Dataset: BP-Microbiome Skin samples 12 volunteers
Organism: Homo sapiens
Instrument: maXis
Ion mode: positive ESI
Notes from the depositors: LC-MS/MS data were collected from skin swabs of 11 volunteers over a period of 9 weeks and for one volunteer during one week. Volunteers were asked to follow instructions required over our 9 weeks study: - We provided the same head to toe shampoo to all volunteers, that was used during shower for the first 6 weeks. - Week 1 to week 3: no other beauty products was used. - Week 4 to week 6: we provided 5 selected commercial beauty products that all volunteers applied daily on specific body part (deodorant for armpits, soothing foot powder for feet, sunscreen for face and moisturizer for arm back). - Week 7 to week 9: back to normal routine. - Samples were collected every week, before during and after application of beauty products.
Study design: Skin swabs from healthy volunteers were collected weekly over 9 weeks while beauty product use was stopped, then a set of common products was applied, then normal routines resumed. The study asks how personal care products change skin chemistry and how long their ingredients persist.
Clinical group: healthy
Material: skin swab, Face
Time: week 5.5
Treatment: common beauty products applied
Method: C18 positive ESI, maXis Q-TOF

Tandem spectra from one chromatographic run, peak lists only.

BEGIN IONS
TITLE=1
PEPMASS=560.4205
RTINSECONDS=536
115.112 54
116.117 40
117.095 36
136.077 36
157.122 72
173.121 49
173.151 84
174.146 37
232.107 37
233.174 100
END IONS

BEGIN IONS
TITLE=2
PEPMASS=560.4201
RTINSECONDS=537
87.045 44
99.078 48
101.099 54
115.110 73
117.090 100
173.154 83
175.129 72
233.170 60
336.944 41
465.345 44
END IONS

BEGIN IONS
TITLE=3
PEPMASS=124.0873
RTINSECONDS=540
107.061 15
124.087 100
END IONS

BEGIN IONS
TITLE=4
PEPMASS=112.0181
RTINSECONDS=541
97.013 94
101.009 100
101.033 35
END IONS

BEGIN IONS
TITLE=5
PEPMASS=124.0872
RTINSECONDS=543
113.439 19
124.087 100
END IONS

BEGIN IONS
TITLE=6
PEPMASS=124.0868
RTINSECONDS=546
102.990 11
124.086 100
END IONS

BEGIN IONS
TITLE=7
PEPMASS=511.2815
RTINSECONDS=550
133.090 17
142.939 100
142.973 13
144.935 20
160.953 14
211.130 13
465.374 14
487.837 13
497.974 14
511.282 21
END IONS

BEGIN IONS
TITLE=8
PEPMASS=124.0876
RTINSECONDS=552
123.089 15
123.961 11
124.057 12
124.087 100
END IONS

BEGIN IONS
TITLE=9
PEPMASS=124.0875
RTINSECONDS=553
97.242 15
124.087 100
END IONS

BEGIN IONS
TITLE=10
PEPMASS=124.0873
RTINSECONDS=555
123.067 11
123.090 11
124.037 11
124.088 100
END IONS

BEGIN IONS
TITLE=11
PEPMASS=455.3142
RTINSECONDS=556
90.981 44
95.088 70
109.100 72
147.055 44
149.094 61
205.131 58
270.979 52
288.833 49
352.814 51
455.309 100
END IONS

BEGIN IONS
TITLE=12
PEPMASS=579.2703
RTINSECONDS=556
109.107 28
115.113 30
145.123 30
164.921 100
248.872 24
269.723 26
272.197 27
377.206 26
533.669 23
576.491 23
END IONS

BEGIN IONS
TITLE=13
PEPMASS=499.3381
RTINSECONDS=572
89.070 17
90.974 14
181.943 12
209.228 15
226.948 15
227.151 11
282.817 14
285.817 14
483.682 15
499.331 100
END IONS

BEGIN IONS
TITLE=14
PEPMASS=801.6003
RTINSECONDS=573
115.111 80
117.094 36
173.154 100
185.116 36
231.191 42
255.164 39
269.709 57
291.211 35
302.221 36
671.469 46
END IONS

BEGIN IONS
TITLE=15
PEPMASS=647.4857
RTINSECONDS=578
89.061 43
115.112 100
175.130 58
216.927 41
299.247 36
349.266 58
377.307 38
398.268 38
445.316 37
645.755 38
END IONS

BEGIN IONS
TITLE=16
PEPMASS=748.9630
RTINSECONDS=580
115.075 64
208.905 79
266.985 63
401.253 63
465.672 67
521.674 63
666.994 100
669.461 73
669.964 91
746.536 73
END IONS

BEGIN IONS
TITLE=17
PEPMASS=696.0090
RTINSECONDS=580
115.114 58
173.150 49
174.162 67
175.133 48
214.154 52
226.952 46
240.958 38
693.527 94
694.038 45
696.006 100
END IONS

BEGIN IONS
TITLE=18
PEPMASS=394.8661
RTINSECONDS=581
91.984 37
135.015 40
158.963 85
159.122 32
190.901 34
195.123 41
226.953 100
258.939 37
274.920 36
367.189 37
END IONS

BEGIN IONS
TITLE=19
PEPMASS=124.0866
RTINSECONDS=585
81.071 15
124.088 100
END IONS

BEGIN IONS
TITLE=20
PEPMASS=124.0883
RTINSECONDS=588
123.097 9
123.962 8
124.038 15
124.087 100
END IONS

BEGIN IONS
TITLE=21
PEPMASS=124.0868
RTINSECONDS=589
121.967 18
124.087 100
END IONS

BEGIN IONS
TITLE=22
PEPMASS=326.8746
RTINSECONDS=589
90.978 100
121.119 39
158.962 90
162.906 38
230.124 47
232.910 40
233.900 33
256.809 42
264.829 33
278.133 63
END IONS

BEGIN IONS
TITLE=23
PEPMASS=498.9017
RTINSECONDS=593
90.979 18
140.069 27
158.965 74
184.886 37
189.157 24
226.953 100
270.881 18
362.923 23
496.597 22
497.270 34
END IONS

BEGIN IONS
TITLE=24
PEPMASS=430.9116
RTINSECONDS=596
90.985 12
158.962 32
216.918 11
222.140 9
226.951 100
228.962 14
241.103 10
345.397 13
362.926 15
429.331 10
END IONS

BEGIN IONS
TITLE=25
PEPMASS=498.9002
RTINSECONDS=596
158.964 35
160.006 27
190.897 19
226.952 100
252.877 21
278.896 19
294.939 23
296.861 20
362.924 94
479.255 30
END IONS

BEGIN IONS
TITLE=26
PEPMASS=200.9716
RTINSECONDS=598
114.962 36
143.963 100
153.958 39
155.973 98
156.980 40
161.969 68
169.965 34
177.955 33
184.985 73
200.970 80
END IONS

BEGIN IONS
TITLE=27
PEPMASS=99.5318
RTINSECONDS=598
76.932 10
79.017 57
87.003 20
88.005 10
88.022 82
89.002 10
96.011 12
97.010 100
97.029 62
98.008 26
END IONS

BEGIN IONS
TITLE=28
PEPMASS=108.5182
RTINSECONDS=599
86.010 24
87.005 65
88.021 44
89.963 22
90.947 42
96.010 42
97.029 24
98.014 100
100.014 28
106.018 24
END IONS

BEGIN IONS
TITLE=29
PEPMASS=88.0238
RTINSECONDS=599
82.945 18
88.023 100
END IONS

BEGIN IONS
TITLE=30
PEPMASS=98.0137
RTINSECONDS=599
84.006 25
86.009 21
86.026 21
87.004 100
88.006 19
88.023 25
90.948 20
95.012 42
96.010 84
98.015 26
END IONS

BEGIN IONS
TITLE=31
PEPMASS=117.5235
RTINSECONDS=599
85.948 100
90.070 60
95.968 76
99.948 72
100.027 92
103.006 46
108.959 66
109.030 91
113.962 64
114.953 39
END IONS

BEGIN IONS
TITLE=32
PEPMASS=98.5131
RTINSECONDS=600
79.021 5
87.004 100
88.006 6
88.024 24
91.030 3
95.988 3
96.010 67
97.008 11
END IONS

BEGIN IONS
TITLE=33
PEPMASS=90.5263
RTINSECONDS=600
79.018 27
87.003 19
88.023 100
END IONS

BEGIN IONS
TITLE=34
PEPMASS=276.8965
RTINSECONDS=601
143.092 14
179.884 17
197.890 14
215.900 34
226.893 16
235.871 17
253.883 89
254.887 56
255.885 15
276.896 100
END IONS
